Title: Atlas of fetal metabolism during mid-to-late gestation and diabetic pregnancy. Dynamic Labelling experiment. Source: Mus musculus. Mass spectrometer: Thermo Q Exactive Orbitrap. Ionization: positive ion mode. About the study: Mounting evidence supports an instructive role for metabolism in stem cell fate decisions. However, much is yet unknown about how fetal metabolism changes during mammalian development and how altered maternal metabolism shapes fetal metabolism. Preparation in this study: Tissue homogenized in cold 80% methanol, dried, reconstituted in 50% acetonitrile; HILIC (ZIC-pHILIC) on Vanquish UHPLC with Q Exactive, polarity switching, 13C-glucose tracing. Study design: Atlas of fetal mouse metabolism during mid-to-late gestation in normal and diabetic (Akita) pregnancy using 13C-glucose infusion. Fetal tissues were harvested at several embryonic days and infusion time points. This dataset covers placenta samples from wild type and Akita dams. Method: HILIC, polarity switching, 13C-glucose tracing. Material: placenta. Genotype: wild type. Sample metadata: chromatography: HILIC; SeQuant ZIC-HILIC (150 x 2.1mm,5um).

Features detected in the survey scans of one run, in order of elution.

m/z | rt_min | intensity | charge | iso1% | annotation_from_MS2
238.216 | 1.77 | 2.9e5 | - | - |
81.070 | 1.77 | 2.9e5 | - | - |
264.268 | 1.77 | 2.7e5 | - | - |
70.065 | 1.77 | 2.7e5 | - | - |
207.174 | 1.77 | 2.6e5 | - | - |
119.086 | 1.77 | 2.6e5 | - | - |
147.117 | 1.77 | 2.5e5 | - | - |
270.279 | 1.77 | 2.5e5 | - | - |
195.174 | 1.77 | 2.3e5 | - | - |
296.294 | 1.77 | 2.2e5 | - | - |
209.190 | 1.77 | 2.2e5 | - | - |
804.549 | 1.77 | 2.2e5 | - | - |
756.551 | 1.77 | 2.2e5 | - | - |
135.080 | 1.77 | 2.1e5 | - | - |
281.247 | 1.77 | 2.0e5 | - | - |
189.164 | 1.77 | 2.0e5 | - | - |
830.565 | 1.77 | 2.0e5 | 1 | 56 |
193.158 | 1.77 | 1.9e5 | - | - |
85.100 | 1.77 | 1.6e5 | - | - |
97.065 | 1.77 | 1.6e5 | - | - |
153.091 | 1.77 | 1.6e5 | - | - |
86.059 | 1.77 | 1.6e5 | - | - |
111.117 | 1.77 | 1.5e5 | - | - |
766.571 | 1.77 | 1.4e5 | - | - |
151.111 | 1.77 | 1.4e5 | - | - |
279.159 | 1.77 | 1.1e5 | - | - |
256.263 | 1.81 | 4.7e7 | 1 | 17 |
537.534 | 1.81 | 1.5e7 | 1 | 39 | C34H69N2O2+
228.232 | 1.81 | 4.6e6 | 1 | 15 | C14H29NO [M+H]+
278.248 | 1.81 | 3.5e6 | 1 | 19 |
298.273 | 1.81 | 3.2e6 | 1 | 19 |
282.295 | 1.81 | 3.0e6 | - | - |
296.257 | 1.81 | 2.2e6 | 1 | 21 |
703.573 | 1.81 | 1.9e6 | 1 | 40 |
387.179 | 1.81 | 1.9e6 | - | - |
535.518 | 1.81 | 1.5e6 | 1 | 40 |
320.255 | 1.81 | 1.4e6 | - | - |
810.598 | 1.81 | 1.2e6 | 1 | 62 | PC 38:4, C46H84NO8P [M+H]+
509.503 | 1.81 | 1.2e6 | - | - |
786.598 | 1.81 | 1.1e6 | 1 | 45 |
294.242 | 1.81 | 1.0e6 | 1 | 18 |
760.582 | 1.81 | 1.0e6 | 1 | 48 |
297.290 | 1.81 | 8.5e5 | - | - |
318.240 | 1.81 | 7.1e5 | - | - |
283.117 | 1.81 | 6.0e5 | - | - |
734.567 | 1.81 | 5.9e5 | 1 | 46 |
261.221 | 1.81 | 5.6e5 | - | - |
701.557 | 1.81 | 5.4e5 | 1 | 32 |
105.070 | 1.81 | 4.5e5 | - | - |
732.552 | 1.81 | 4.2e5 | 1 | 53 |
167.143 | 1.81 | 3.7e5 | - | - |
254.247 | 1.81 | 3.3e5 | - | - |
482.323 | 1.81 | 3.3e5 | - | - |
279.231 | 1.81 | 2.8e5 | - | - |
179.143 | 1.81 | 2.5e5 | - | - |
175.148 | 1.81 | 2.4e5 | - | - |
165.127 | 1.81 | 2.0e5 | - | - |
832.580 | 1.81 | 1.9e5 | 1 | 60 |
97.100 | 1.81 | 1.5e5 | - | - |
154.122 | 1.81 | 1.4e5 | - | - |
119.049 | 1.81 | 1.1e5 | - | - |
170.096 | 1.81 | 1.0e5 | - | - |
81.069 | 1.81 | 1.0e5 | - | - |
72.042 | 1.81 | 9.4e4 | - | - |
200.201 | 1.86 | 3.3e6 | - | - |
292.226 | 1.86 | 4.9e5 | - | - |
450.357 | 1.86 | 4.5e5 | - | - |
472.341 | 1.86 | 4.4e5 | - | - |
288.289 | 1.86 | 4.3e5 | - | - |
310.236 | 1.86 | 2.2e5 | - | - |
79.022 | 1.86 | 1.7e5 | - | - |
228.196 | 1.86 | 1.5e5 | - | - |
158.154 | 1.86 | 1.2e5 | - | - |
277.216 | 1.86 | 1.1e5 | - | - |
226.180 | 1.86 | 9.0e4 | - | - |
524.370 | 1.91 | 8.1e6 | 1 | 28 | LPC 18:0, C26H54NO7P [M+H]+
400.341 | 1.91 | 7.5e6 | 1 | 25 | C23H46NO4+
426.357 | 1.91 | 3.6e6 | 1 | 26 | C25H48NO4+
424.341 | 1.91 | 2.1e6 | 1 | 27 |
398.326 | 1.91 | 2.0e6 | - | - |
520.339 | 1.91 | 1.8e6 | 1 | 26 |
522.355 | 1.91 | 1.4e6 | - | - |
428.373 | 1.91 | 1.4e6 | - | - |
544.338 | 1.91 | 1.2e6 | - | - |
546.352 | 1.91 | 1.2e6 | 1 | 27 |
448.341 | 1.91 | 1.0e6 | - | - |
276.232 | 1.91 | 3.9e5 | - | - |
352.245 | 1.91 | 2.4e5 | - | - |
107.070 | 1.91 | 1.9e5 | - | - |
725.555 | 1.91 | 1.3e5 | - | - |
123.080 | 1.91 | 1.2e5 | - | - |
195.138 | 1.91 | 9.6e4 | - | - |
496.339 | 1.96 | 1.4e7 | 1 | 26 | LPC 16:0, C24H50NO7P [M+H]+
372.310 | 1.96 | 5.3e6 | 1 | 21 |
370.294 | 1.96 | 2.7e6 | 1 | 23 |
518.321 | 1.96 | 2.1e6 | - | - |
172.133 | 1.96 | 1.8e6 | 1 | 12 |
155.106 | 1.96 | 8.3e5 | - | - |
104.107 | 1.96 | 6.7e5 | 1 | 5 | C5H14NO+
442.352 | 1.96 | 6.7e5 | - | - |
347.221 | 1.96 | 4.9e5 | 1 | 19 |
249.126 | 1.96 | 3.4e5 | - | - |
212.164 | 1.96 | 3.1e5 | - | - |
173.117 | 1.96 | 2.9e5 | - | - |
217.154 | 1.96 | 2.2e5 | - | - |
180.102 | 1.96 | 1.6e5 | - | - | C10H14NO2+
198.149 | 1.96 | 1.3e5 | - | - |
647.458 | 1.96 | 1.3e5 | 1 | 38 |
269.128 | 1.96 | 1.2e5 | - | - |
137.096 | 1.96 | 1.1e5 | - | - |
85.028 | 1.96 | 9.7e4 | - | - |
440.336 | 2.00 | 4.7e5 | - | - |
224.164 | 2.00 | 3.8e5 | - | - |
158.117 | 2.00 | 2.2e5 | - | - |
120.081 | 2.00 | 1.8e5 | - | - |
141.091 | 2.00 | 9.4e4 | - | - |
201.159 | 2.06 | 8.4e6 | - | - |
184.133 | 2.06 | 5.2e6 | - | - |
170.117 | 2.06 | 1.1e6 | - | - |
156.138 | 2.06 | 9.9e5 | - | - |
203.139 | 2.06 | 8.4e5 | - | - |
192.159 | 2.06 | 6.4e5 | - | - |
121.101 | 2.06 | 4.3e5 | - | - |
139.112 | 2.06 | 3.8e5 | - | - |
328.247 | 2.06 | 2.9e5 | - | - |
99.056 | 2.06 | 2.7e5 | - | - |
167.106 | 2.06 | 2.0e5 | - | - |
135.080 | 2.06 | 1.9e5 | - | - |
190.049 | 2.06 | 1.7e5 | - | - |
152.070 | 2.06 | 1.5e5 | - | - |
149.096 | 2.06 | 1.3e5 | - | - |
86.097 | 2.06 | 1.2e5 | - | - |
239.139 | 2.06 | 1.2e5 | - | - |
144.102 | 2.06 | 9.9e4 | - | - |
190.107 | 2.06 | 9.2e4 | - | - |
212.095 | 2.11 | 6.6e6 | 1 | 7 | C7H18NO4S+
234.077 | 2.11 | 1.1e6 | 1 | 7 |
260.185 | 2.11 | 9.1e5 | 1 | 14 |
171.113 | 2.11 | 8.0e5 | 1 | 7 | C8H15N2O2+
274.910 | 2.11 | 1.9e5 | - | - |
300.289 | 2.11 | 1.0e5 | - | - |
340.881 | 2.11 | 9.3e4 | - | - |
187.144 | 2.11 | 8.6e4 | - | - |
304.211 | 2.16 | 5.9e5 | - | - |
194.084 | 2.16 | 1.5e5 | - | - |
118.086 | 2.16 | 1.5e5 | - | - |
258.169 | 2.22 | 1.2e5 | 1 | 12 |
181.026 | 2.28 | 4.2e5 | - | - | C5H10O5P+
298.096 | 2.44 | 3.7e5 | 1 | 10 | 5'-methylthioadenosine, C11H15N5O3S [M+H]+
118.086 | 2.44 | 1.3e5 | - | - | C5H12NO2+
144.982 | 2.44 | 8.2e4 | - | - |
123.055 | 2.67 | 2.0e7 | 1 | 7 |
124.052 | 2.67 | 1.5e5 | 1 | 8 |
113.116 | 2.73 | 3.9e5 | - | - |
153.066 | 2.84 | 3.6e5 | 1 | 7 | C7H9N2O2+
302.195 | 2.90 | 1.0e5 | 1 | 16 |
246.169 | 2.95 | 1.5e6 | 1 | 13 |
134.027 | 2.95 | 4.0e5 | 1 | 4 |
191.048 | 2.95 | 2.6e5 | 1 | 7 | C6H11N2O3S+
88.022 | 2.95 | 8.8e4 | - | - |
220.117 | 3.01 | 8.2e5 | 1 | 9 | pantothenic acid, C9H17NO5 [M+H]+
88.076 | 3.07 | 8.9e4 | - | - |
232.154 | 3.12 | 2.0e6 | 1 | 11 | C11H22NO4+
240.101 | 3.12 | 4.2e5 | 1 | 15 |
118.086 | 3.12 | 1.4e5 | - | - | C5H12NO2+
141.066 | 3.18 | 1.8e5 | 1 | 7 |
202.180 | 3.18 | 9.4e4 | 1 | 12 |
151.061 | 3.18 | 9.1e4 | 1 | 7 |
79.022 | 3.34 | 1.4e5 | - | - |
268.103 | 3.40 | 8.5e5 | 1 | 10 |
276.180 | 3.40 | 5.4e5 | 1 | 14 | CAR 6:0;O, C13H25NO5 [M+H]+
103.054 | 3.40 | 9.9e4 | - | - |
256.117 | 3.40 | 9.1e4 | 1 | 14 | C12H18NO5+
136.062 | 3.68 | 3.7e5 | 1 | 5 |
171.149 | 3.79 | 4.1e5 | 1 | 8 |
131.049 | 3.79 | 1.2e5 | - | - |
137.046 | 3.79 | 8.0e4 | - | - |
120.081 | 3.84 | 1.1e7 | 1 | 9 | C8H10N+
166.086 | 3.84 | 9.5e6 | 1 | 10 | C9H11NO2 [M+H]+
114.066 | 3.84 | 1.9e6 | 1 | 4 |
171.112 | 3.84 | 5.4e5 | - | - | C8H15N2O2+
210.050 | 3.84 | 3.1e5 | 1 | 9 |
149.059 | 3.84 | 2.1e5 | - | - |
193.094 | 3.84 | 1.4e5 | - | - |
158.109 | 3.84 | 9.6e4 | - | - |
190.086 | 3.84 | 8.8e4 | - | - |
218.138 | 3.89 | 3.5e6 | 1 | 11 |
166.072 | 3.89 | 2.5e5 | 1 | 8 |
219.097 | 3.89 | 1.1e5 | 1 | 8 |
88.076 | 3.89 | 8.5e4 | - | - |
158.117 | 3.95 | 1.6e7 | 1 | 9 |
318.190 | 3.95 | 8.4e4 | - | - |
138.055 | 4.01 | 3.0e5 | 1 | 7 |
158.111 | 4.01 | 1.2e5 | - | - |
158.112 | 4.01 | 1.1e5 | - | - |
241.154 | 4.01 | 1.0e5 | 1 | 17 |
86.097 | 4.12 | 1.0e6 | - | - |
137.046 | 4.18 | 9.3e6 | 1 | 0 |
159.027 | 4.18 | 1.6e6 | 1 | 5 |
138.049 | 4.18 | 5.0e5 | - | - |
200.128 | 4.18 | 1.5e5 | 1 | 13 |
175.001 | 4.18 | 1.5e5 | - | - |
138.043 | 4.18 | 1.3e5 | - | - |
162.076 | 4.23 | 1.1e7 | 1 | 7 |
86.097 | 4.23 | 3.1e6 | 1 | 6 |
130.050 | 4.23 | 2.3e6 | 1 | 6 |
116.071 | 4.23 | 1.8e6 | 1 | 5 |
145.049 | 4.23 | 9.0e5 | - | - |
84.045 | 4.23 | 4.1e5 | 1 | 5 |
209.092 | 4.23 | 3.2e5 | 1 | 11 | Kynurenine, C10H12N2O3 [M+H]+
184.058 | 4.23 | 2.1e5 | - | - |
206.040 | 4.23 | 2.1e5 | - | - |
192.065 | 4.23 | 1.8e5 | 1 | 12 | C10H10NO3+
144.065 | 4.23 | 9.8e4 | - | - |
132.102 | 4.28 | 7.8e6 | 1 | 7 |
112.051 | 4.28 | 3.5e5 | 1 | 4 |
144.095 | 4.28 | 2.2e5 | - | - |
144.093 | 4.28 | 1.0e5 | - | - |
217.068 | 4.34 | 6.4e5 | - | - |
176.066 | 4.34 | 1.7e5 | - | - |
178.086 | 4.34 | 1.2e5 | - | - |
144.102 | 4.40 | 4.1e7 | 1 | 0 |
145.105 | 4.40 | 3.1e6 | 1 | 3 |
262.164 | 4.40 | 2.0e6 | 1 | 14 | CAR 5:0;O, C12H23NO5 [M+H]+
104.053 | 4.40 | 3.4e5 | - | - |
88.076 | 4.40 | 1.1e5 | - | - |
204.130 | 4.45 | 5.4e5 | - | - |
250.050 | 4.45 | 2.0e5 | - | - |
145.099 | 4.45 | 1.6e5 | - | - |
204.123 | 4.50 | 1.2e8 | 1 | 10 | C9H18NO4+
150.058 | 4.50 | 2.4e6 | 1 | 6 |
133.032 | 4.50 | 1.3e6 | 1 | 7 |
307.043 | 4.50 | 3.8e5 | - | - |
205.120 | 4.50 | 3.7e5 | - | - |
186.112 | 4.50 | 3.2e5 | - | - | C9H16NO3+
85.029 | 4.50 | 2.4e5 | - | - |
194.022 | 4.50 | 1.3e5 | - | - |
76.076 | 4.50 | 9.8e4 | - | - |
207.130 | 4.50 | 8.6e4 | - | - |
347.216 | 4.50 | 8.4e4 | - | - |
291.069 | 4.56 | 1.4e6 | - | - |
204.115 | 4.56 | 6.6e5 | - | - |
85.028 | 4.56 | 2.6e5 | - | - |
79.022 | 4.56 | 1.7e5 | - | - |
204.107 | 4.56 | 1.5e5 | - | - |
137.046 | 4.61 | 2.6e6 | 1 | 6 |
118.081 | 4.61 | 2.5e6 | - | - |
261.180 | 4.61 | 3.7e5 | - | - |
269.087 | 4.61 | 1.6e5 | - | - |
321.201 | 4.66 | 2.7e6 | 1 | 16 |
118.077 | 4.66 | 2.9e5 | - | - |
118.106 | 4.66 | 1.7e5 | - | - |
303.190 | 4.66 | 1.1e5 | - | - |
118.082 | 4.71 | 3.3e6 | - | - |
118.092 | 4.71 | 1.5e6 | 1 | 10 |
118.079 | 4.71 | 8.0e5 | - | - |
227.079 | 4.71 | 8.5e4 | - | - |
257.146 | 4.76 | 5.7e6 | 1 | 11 | C10H22N2NaO4+
188.070 | 4.76 | 2.6e6 | 1 | 11 |
140.068 | 4.76 | 2.6e6 | 1 | 5 |
491.304 | 4.76 | 1.6e6 | 1 | 24 |
205.097 | 4.76 | 1.2e6 | 1 | 13 |
118.078 | 4.76 | 4.7e5 | - | - |
118.096 | 4.76 | 3.7e5 | - | - |
236.162 | 4.76 | 3.3e5 | - | - |
235.152 | 4.76 | 3.1e5 | - | - |
235.175 | 4.76 | 1.5e5 | - | - |
469.322 | 4.76 | 8.0e4 | - | - |
118.086 | 4.81 | 5.4e8 | 1 | 0 |
235.165 | 4.81 | 4.4e7 | 1 | 11 | C10H23N2O4+
119.089 | 4.81 | 3.0e7 | 1 | 8 |
374.225 | 4.81 | 5.2e5 | - | - |
273.120 | 4.81 | 3.2e5 | - | - |
352.243 | 4.81 | 3.0e5 | - | - |
176.091 | 4.81 | 1.2e5 | - | - |
118.094 | 4.86 | 6.0e5 | - | - |
118.076 | 4.86 | 4.4e5 | - | - |
156.042 | 4.86 | 3.7e5 | - | - |
118.072 | 4.86 | 3.6e5 | - | - |
235.155 | 4.86 | 3.0e5 | - | - |
118.067 | 4.86 | 2.4e5 | - | - |
118.104 | 4.86 | 2.1e5 | - | - |
117.984 | 4.86 | 2.1e5 | - | - |
118.070 | 4.86 | 1.3e5 | - | - |
118.083 | 4.91 | 3.7e6 | 1 | 4 |
218.138 | 4.91 | 2.0e5 | - | - |
118.074 | 4.96 | 2.1e5 | - | - |
248.149 | 5.00 | 4.0e6 | 1 | 11 | CAR 4:0;O, C11H21NO5 [M+H]+
128.953 | 5.00 | 5.6e5 | - | - |
234.917 | 5.00 | 1.1e5 | - | - |
112.112 | 5.05 | 4.6e6 | - | - | C7H14N+
88.076 | 5.05 | 8.2e4 | - | - |
138.055 | 5.11 | 7.7e6 | 1 | 7 | C7H8NO2+
170.092 | 5.17 | 1.4e6 | 1 | 8 | C7H12N3O2+
234.076 | 5.17 | 6.0e5 | - | - |
166.086 | 5.17 | 3.7e5 | 1 | 11 |
204.086 | 5.17 | 9.0e4 | 1 | 9 |
115.050 | 5.22 | 5.4e5 | 1 | 5 |
112.051 | 5.22 | 4.6e5 | 1 | 4 |
133.061 | 5.22 | 4.0e5 | 1 | 5 |
124.087 | 5.22 | 2.1e5 | 1 | 7 |
217.068 | 5.22 | 2.1e5 | 1 | 9 |
90.055 | 5.22 | 1.7e5 | - | - |
148.097 | 5.22 | 1.6e5 | 1 | 7 |
266.074 | 5.22 | 1.1e5 | 1 | 11 |
162.050 | 5.22 | 1.0e5 | - | - |
244.079 | 5.22 | 8.8e4 | 1 | 9 |
212.095 | 5.28 | 7.0e6 | 1 | 7 | C7H18NO4S+
72.081 | 5.28 | 1.3e6 | 1 | 6 |
104.071 | 5.28 | 1.0e6 | 1 | 5 | C4H10NO2+
282.048 | 5.28 | 8.8e4 | 1 | 10 |
112.051 | 5.39 | 2.1e5 | - | - |
188.128 | 5.39 | 1.4e5 | 1 | 9 |
144.927 | 5.39 | 1.4e5 | - | - |
190.012 | 5.45 | 1.5e5 | 1 | 6 |
174.038 | 5.45 | 1.2e5 | - | - |
130.086 | 5.51 | 5.8e5 | 1 | 7 | C6H12NO2+
203.139 | 5.51 | 3.1e5 | 1 | 10 |
216.122 | 5.51 | 1.3e5 | 1 | 10 |
121.032 | 5.51 | 8.7e4 | - | - |
182.081 | 5.56 | 4.0e6 | 1 | 10 |
136.075 | 5.56 | 1.9e6 | 1 | 5 | C8H10NO+
165.054 | 5.56 | 1.8e6 | 1 | 9 |
123.044 | 5.56 | 7.5e5 | 1 | 7 |
176.128 | 5.56 | 5.1e5 | 1 | 8 | C8H18NO3+
119.049 | 5.56 | 4.8e5 | 1 | 9 |
147.044 | 5.56 | 3.2e5 | - | - | C9H7O2+
166.072 | 5.56 | 2.8e5 | 1 | 6 |
166.053 | 5.56 | 2.4e5 | - | - |
226.044 | 5.56 | 1.4e5 | - | - |
234.133 | 5.56 | 1.0e5 | 1 | 8 |
240.108 | 5.62 | 1.7e5 | 1 | 9 |
189.123 | 5.62 | 1.7e5 | 1 | 8 |
116.065 | 5.62 | 8.3e4 | 1 | 10 |
70.066 | 5.67 | 6.1e5 | 1 | 9 |
88.076 | 5.67 | 1.0e5 | - | - |
116.071 | 5.73 | 4.2e7 | 1 | 0 |
117.074 | 5.73 | 2.4e6 | 1 | 3 |
146.081 | 5.73 | 1.7e5 | - | - |
169.035 | 5.73 | 1.4e5 | - | - |
194.084 | 5.73 | 1.4e5 | 1 | 11 |
327.157 | 5.73 | 1.2e5 | 1 | 13 |
96.922 | 5.73 | 9.0e4 | - | - |
134.081 | 5.73 | 8.5e4 | - | - |
152.056 | 5.78 | 1.0e6 | 1 | 5 |
284.098 | 5.78 | 5.2e5 | 1 | 13 |
322.054 | 5.78 | 3.3e5 | 1 | 11 |
116.066 | 5.78 | 3.2e5 | 1 | 3 |
112.896 | 5.78 | 2.6e5 | - | - |
116.067 | 5.78 | 2.4e5 | 1 | 4 |
116.075 | 5.78 | 2.4e5 | - | - |
247.057 | 5.78 | 1.7e5 | - | - |
117.068 | 5.78 | 1.5e5 | - | - |
175.057 | 5.78 | 1.2e5 | - | - |
160.097 | 5.83 | 1.5e6 | 1 | 7 | C7H14NO3+
100.076 | 5.83 | 8.6e4 | - | - |
146.081 | 5.89 | 6.8e5 | - | - |
143.081 | 5.94 | 1.2e6 | - | - |
175.107 | 5.94 | 5.8e5 | - | - |
262.128 | 5.94 | 2.3e5 | - | - |
259.092 | 5.94 | 1.5e5 | - | - |
231.170 | 5.94 | 8.9e4 | - | - |
128.953 | 5.94 | 8.6e4 | - | - |
144.927 | 6.00 | 3.5e5 | - | - |
190.143 | 6.00 | 1.8e5 | - | - |
174.148 | 6.00 | 1.4e5 | - | - |
102.091 | 6.05 | 7.2e5 | - | - |
162.100 | 6.05 | 6.8e5 | - | - |
162.104 | 6.11 | 4.0e6 | - | - |
162.102 | 6.11 | 1.5e6 | - | - |
160.901 | 6.11 | 6.0e5 | - | - |
162.125 | 6.11 | 5.1e5 | - | - |
112.110 | 6.11 | 1.1e5 | - | - |
162.112 | 6.15 | 5.5e8 | 1 | 8 | C7H16NO3+
163.109 | 6.15 | 2.1e6 | - | - |
160.126 | 6.15 | 1.7e6 | - | - |
102.092 | 6.15 | 8.9e5 | - | - |
160.123 | 6.15 | 6.6e5 | - | - |
103.039 | 6.15 | 4.6e5 | - | - |
100.112 | 6.15 | 8.5e4 | - | - |
162.106 | 6.19 | 3.1e6 | - | - |
321.237 | 6.19 | 1.8e6 | 1 | 19 |
323.217 | 6.19 | 1.0e6 | - | - | C14H31N2O6+
274.091 | 6.19 | 8.6e5 | - | - | C11H16NO7+
310.112 | 6.19 | 6.0e5 | - | - | C11H20NO9+
292.102 | 6.19 | 4.5e5 | - | - |
348.068 | 6.19 | 3.5e5 | - | - |
160.119 | 6.19 | 1.8e5 | - | - |
79.022 | 6.19 | 1.6e5 | - | - |
160.133 | 6.24 | 3.0e8 | 1 | 9 |
162.105 | 6.24 | 3.4e6 | - | - |
161.130 | 6.24 | 9.0e5 | - | - |
101.060 | 6.24 | 5.4e5 | - | - |
85.026 | 6.24 | 9.3e4 | - | - |
146.117 | 6.30 | 1.3e7 | 1 | 8 | C7H16NO2+
120.066 | 6.30 | 6.5e6 | 1 | 4 | C4H10NO3+
102.055 | 6.30 | 1.8e6 | - | - |
160.127 | 6.30 | 1.4e6 | - | - |
74.061 | 6.30 | 8.1e5 | - | - |
169.986 | 6.30 | 3.0e5 | - | - |
